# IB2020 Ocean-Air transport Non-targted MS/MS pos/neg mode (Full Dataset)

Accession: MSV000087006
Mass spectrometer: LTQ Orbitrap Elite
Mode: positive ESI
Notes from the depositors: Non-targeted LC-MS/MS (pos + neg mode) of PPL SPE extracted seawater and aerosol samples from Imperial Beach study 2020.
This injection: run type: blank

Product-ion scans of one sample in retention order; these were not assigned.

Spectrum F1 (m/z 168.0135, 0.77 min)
(86.059, 9) | (130.981, 14) | (144.997, 100) | (168.012, 8)

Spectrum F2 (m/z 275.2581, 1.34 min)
(85.975, 30) | (89.060, 73) | (107.070, 58) | (121.101, 54) | (173.096, 45) | (173.132, 46) | (175.025, 27) | (185.132, 27) | (196.189, 29) | (201.128, 68) | (205.054, 32) | (215.106, 100) | (215.143, 90) | (216.950, 33) | (229.122, 67) | (229.159, 55) | (233.117, 45) | (233.153, 43) | (243.100, 44) | (247.166, 32) | (247.206, 42) | (257.117, 97) | (257.154, 78)

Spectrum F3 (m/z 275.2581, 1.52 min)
(61.913, 35) | (62.886, 28) | (71.085, 37) | (85.100, 39) | (89.059, 71) | (101.024, 35) | (107.069, 64) | (113.843, 29) | (145.184, 32) | (158.804, 32) | (163.111, 37) | (166.210, 30) | (173.132, 44) | (187.111, 49) | (197.965, 35) | (201.127, 39) | (201.163, 37) | (215.070, 36) | (215.105, 100) | (215.143, 49) | (229.121, 81) | (229.157, 62) | (243.138, 88) | (257.116, 62) | (257.152, 87)

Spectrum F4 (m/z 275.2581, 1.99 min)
(59.975, 32) | (89.059, 86) | (107.070, 73) | (139.880, 32) | (142.905, 27) | (145.100, 30) | (155.918, 29) | (183.115, 28) | (187.074, 46) | (187.112, 31) | (201.054, 44) | (201.090, 58) | (201.127, 39) | (215.106, 89) | (215.141, 73) | (215.177, 31) | (229.121, 49) | (233.117, 27) | (233.153, 29) | (243.102, 44) | (243.138, 31) | (247.171, 28) | (247.204, 26) | (257.116, 60) | (257.152, 100) | (257.188, 61)

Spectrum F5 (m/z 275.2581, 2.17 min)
(50.056, 27) | (73.961, 27) | (89.059, 59) | (104.893, 29) | (107.069, 73) | (118.139, 34) | (119.084, 34) | (159.116, 52) | (170.943, 35) | (201.128, 31) | (205.053, 45) | (206.756, 27) | (215.105, 81) | (215.142, 54) | (215.178, 36) | (229.121, 65) | (229.157, 52) | (243.138, 50) | (247.253, 29) | (257.116, 54) | (257.152, 100)

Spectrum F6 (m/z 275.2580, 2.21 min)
(60.073, 41) | (68.950, 34) | (70.004, 32) | (71.085, 76) | (89.059, 83) | (89.971, 33) | (107.070, 83) | (117.984, 39) | (147.117, 38) | (152.028, 37) | (173.096, 56) | (175.111, 52) | (187.112, 61) | (201.091, 66) | (201.127, 55) | (201.164, 41) | (215.107, 99) | (215.142, 86) | (223.183, 35) | (229.123, 51) | (229.158, 82) | (243.137, 83) | (244.058, 35) | (247.132, 40) | (257.118, 96) | (257.153, 100) | (257.189, 49)

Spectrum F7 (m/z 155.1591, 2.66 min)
(91.054, 16) | (92.060, 28) | (121.098, 74) | (155.159, 100)

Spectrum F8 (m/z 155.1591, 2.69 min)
(91.054, 15) | (92.060, 27) | (121.098, 72) | (155.159, 100)

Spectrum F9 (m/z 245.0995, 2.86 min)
(57.973, 1) | (58.911, 1) | (60.957, 1) | (100.948, 1) | (131.097, 1) | (157.101, 1) | (177.153, 1) | (182.844, 1) | (185.095, 2) | (185.132, 2) | (194.829, 1) | (195.922, 1) | (199.111, 1) | (203.105, 2) | (203.142, 1) | (217.121, 2) | (227.105, 2) | (227.142, 2) | (245.098, 100)

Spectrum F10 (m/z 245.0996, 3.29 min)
(55.003, 1) | (71.088, 1) | (96.945, 1) | (149.133, 1) | (185.096, 2) | (185.132, 1) | (189.128, 1) | (199.112, 1) | (203.067, 1) | (203.107, 2) | (206.938, 1) | (217.085, 1) | (217.122, 2) | (217.159, 1) | (227.106, 3) | (227.143, 1) | (233.891, 1) | (245.098, 100)

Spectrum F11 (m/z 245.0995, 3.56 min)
(148.044, 1) | (151.979, 1) | (157.101, 1) | (171.117, 1) | (185.096, 2) | (185.132, 2) | (199.112, 2) | (203.106, 2) | (217.122, 2) | (217.160, 1) | (227.107, 2) | (227.143, 2) | (245.098, 100)

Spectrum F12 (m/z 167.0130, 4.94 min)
(57.968, 25) | (74.043, 29) | (93.070, 33) | (107.049, 39) | (107.086, 92) | (111.081, 32) | (115.039, 26) | (120.981, 50) | (121.101, 49) | (125.060, 54) | (125.097, 48) | (126.092, 62) | (133.101, 28) | (138.991, 28) | (139.076, 100) | (143.966, 31) | (149.012, 68) | (149.060, 55) | (149.096, 85) | (167.016, 68)

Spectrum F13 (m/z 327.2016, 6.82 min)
(61.911, 5) | (61.913, 6) | (84.926, 5) | (85.044, 6) | (89.059, 100) | (98.984, 37) | (116.977, 6) | (133.085, 85) | (174.991, 7) | (177.111, 15) | (181.123, 6) | (283.177, 6)

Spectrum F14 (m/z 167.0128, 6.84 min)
(84.113, 30) | (103.103, 28) | (104.888, 32) | (107.085, 57) | (116.087, 27) | (120.980, 95) | (121.064, 31) | (121.101, 39) | (122.877, 27) | (125.059, 66) | (125.070, 60) | (126.883, 27) | (139.074, 100) | (143.975, 30) | (143.995, 31) | (149.059, 64) | (149.095, 64) | (167.014, 35)

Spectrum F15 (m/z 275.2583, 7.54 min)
(53.980, 44) | (59.076, 38) | (84.882, 43) | (84.896, 43) | (84.910, 38) | (108.889, 41) | (161.096, 46) | (181.844, 46) | (203.241, 43) | (215.105, 62) | (215.143, 72) | (229.121, 52) | (257.116, 87) | (257.152, 100) | (257.188, 70)

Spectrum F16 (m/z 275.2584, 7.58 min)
(54.911, 42) | (56.018, 44) | (70.987, 48) | (71.085, 48) | (88.869, 54) | (107.070, 66) | (127.121, 51) | (132.945, 53) | (178.818, 45) | (187.001, 47) | (215.107, 77) | (215.143, 68) | (243.102, 50) | (257.119, 58) | (257.154, 100) | (257.190, 57)

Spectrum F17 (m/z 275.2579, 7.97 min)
(77.950, 37) | (77.993, 43) | (89.059, 81) | (93.129, 39) | (107.070, 94) | (185.025, 45) | (193.214, 42) | (201.127, 67) | (215.107, 89) | (215.143, 77) | (215.180, 49) | (229.159, 69) | (233.904, 42) | (243.102, 54) | (243.138, 44) | (247.096, 43) | (251.797, 51) | (257.118, 96) | (257.154, 100)

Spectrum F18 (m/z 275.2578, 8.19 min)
(66.014, 32) | (76.939, 53) | (85.096, 33) | (89.059, 34) | (113.049, 37) | (167.950, 39) | (215.106, 42) | (229.121, 73) | (257.118, 56) | (257.153, 100) | (257.188, 34) | (271.973, 36)

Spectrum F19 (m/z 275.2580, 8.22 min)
(60.932, 26) | (77.055, 30) | (80.009, 31) | (93.045, 29) | (96.012, 34) | (107.070, 48) | (137.830, 30) | (215.106, 60) | (215.142, 33) | (229.158, 37) | (257.117, 77) | (257.155, 100) | (257.190, 51)

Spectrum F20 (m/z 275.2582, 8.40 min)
(71.085, 37) | (82.062, 34) | (89.060, 62) | (92.063, 32) | (107.070, 38) | (136.073, 34) | (187.111, 59) | (195.104, 36) | (215.106, 100) | (215.142, 70) | (257.117, 54) | (257.154, 81) | (267.870, 52)

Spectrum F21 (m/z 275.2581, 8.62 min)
(66.096, 35) | (85.090, 42) | (124.837, 32) | (124.952, 36) | (149.872, 31) | (210.079, 32) | (215.106, 74) | (215.142, 94) | (217.119, 40) | (225.125, 35) | (229.120, 39) | (243.099, 42) | (247.133, 34) | (257.115, 65) | (257.152, 100) | (261.918, 38) | (273.188, 40)

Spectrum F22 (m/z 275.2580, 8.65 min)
(52.936, 35) | (59.898, 38) | (71.052, 32) | (72.953, 33) | (107.070, 36) | (119.086, 38) | (131.981, 39) | (180.114, 36) | (183.933, 36) | (193.049, 43) | (201.127, 58) | (215.106, 100) | (229.120, 70) | (229.158, 41) | (233.112, 41) | (243.138, 75) | (247.165, 42) | (255.856, 37) | (257.153, 82) | (268.834, 38)

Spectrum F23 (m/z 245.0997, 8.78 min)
(57.018, 1) | (60.976, 1) | (63.993, 1) | (107.965, 1) | (124.983, 1) | (157.102, 1) | (170.861, 1) | (185.097, 1) | (185.134, 1) | (198.126, 1) | (199.112, 1) | (217.122, 1) | (227.108, 2) | (227.143, 1) | (245.099, 100)

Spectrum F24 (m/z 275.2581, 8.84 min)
(55.893, 32) | (68.013, 35) | (75.058, 38) | (85.043, 34) | (90.865, 35) | (107.070, 71) | (116.097, 35) | (136.033, 52) | (201.093, 34) | (201.127, 66) | (212.151, 35) | (215.107, 100) | (215.142, 43) | (229.123, 86) | (235.132, 37) | (243.102, 75) | (257.118, 86) | (257.154, 78)

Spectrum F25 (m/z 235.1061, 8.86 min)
(111.053, 20) | (151.038, 54) | (152.042, 2) | (235.105, 100)

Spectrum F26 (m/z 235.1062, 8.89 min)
(111.053, 17) | (151.039, 47) | (235.106, 100)

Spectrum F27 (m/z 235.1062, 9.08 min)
(111.053, 17) | (151.039, 48) | (235.106, 100)

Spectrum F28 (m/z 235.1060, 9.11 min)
(111.053, 16) | (151.038, 46) | (235.105, 100)

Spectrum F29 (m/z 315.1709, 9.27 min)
(114.961, 5) | (153.102, 5) | (154.108, 49) | (155.112, 4) | (170.085, 93) | (171.089, 7) | (186.164, 4) | (315.170, 100)

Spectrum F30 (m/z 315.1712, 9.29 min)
(114.961, 4) | (153.102, 4) | (154.108, 43) | (155.112, 3) | (170.085, 81) | (171.089, 6) | (186.164, 4) | (315.170, 100)

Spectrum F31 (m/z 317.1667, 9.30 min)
(116.957, 2) | (153.102, 3) | (154.108, 32) | (155.111, 3) | (156.114, 3) | (170.085, 13) | (171.089, 4) | (172.081, 52) | (186.164, 3) | (317.167, 100)

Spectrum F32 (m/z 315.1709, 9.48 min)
(114.961, 9) | (153.101, 5) | (154.108, 54) | (170.085, 100) | (186.165, 6) | (187.111, 4) | (315.169, 72)

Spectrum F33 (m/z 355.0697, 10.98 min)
(73.047, 7) | (91.057, 100) | (114.072, 18) | (117.054, 8) | (254.247, 6) | (268.977, 35) | (285.009, 82) | (286.988, 27) | (303.019, 47) | (304.997, 8) | (337.251, 7) | (355.068, 75)

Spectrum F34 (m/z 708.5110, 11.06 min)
(439.202, 7) | (495.264, 95) | (551.326, 100) | (607.388, 35) | (663.450, 4)

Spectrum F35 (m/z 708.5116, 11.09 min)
(439.202, 8) | (495.264, 100) | (551.326, 100) | (607.388, 36) | (663.453, 4)

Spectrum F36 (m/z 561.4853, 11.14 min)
(561.394, 27) | (561.480, 100)

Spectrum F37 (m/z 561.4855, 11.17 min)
(561.398, 11) | (561.482, 100)

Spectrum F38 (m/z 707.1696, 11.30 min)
(65.972, 12) | (68.072, 12) | (85.092, 12) | (167.979, 100) | (169.873, 13) | (182.838, 13) | (185.990, 78) | (273.178, 30) | (286.342, 12) | (299.194, 39) | (355.066, 11) | (387.187, 63) | (413.203, 44) | (423.196, 45) | (452.210, 35) | (453.214, 13) | (478.228, 38) | (519.358, 37) | (533.374, 37) | (707.170, 99)

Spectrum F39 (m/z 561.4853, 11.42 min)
(561.393, 27) | (561.479, 100)

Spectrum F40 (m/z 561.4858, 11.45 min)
(561.389, 23) | (561.477, 100)
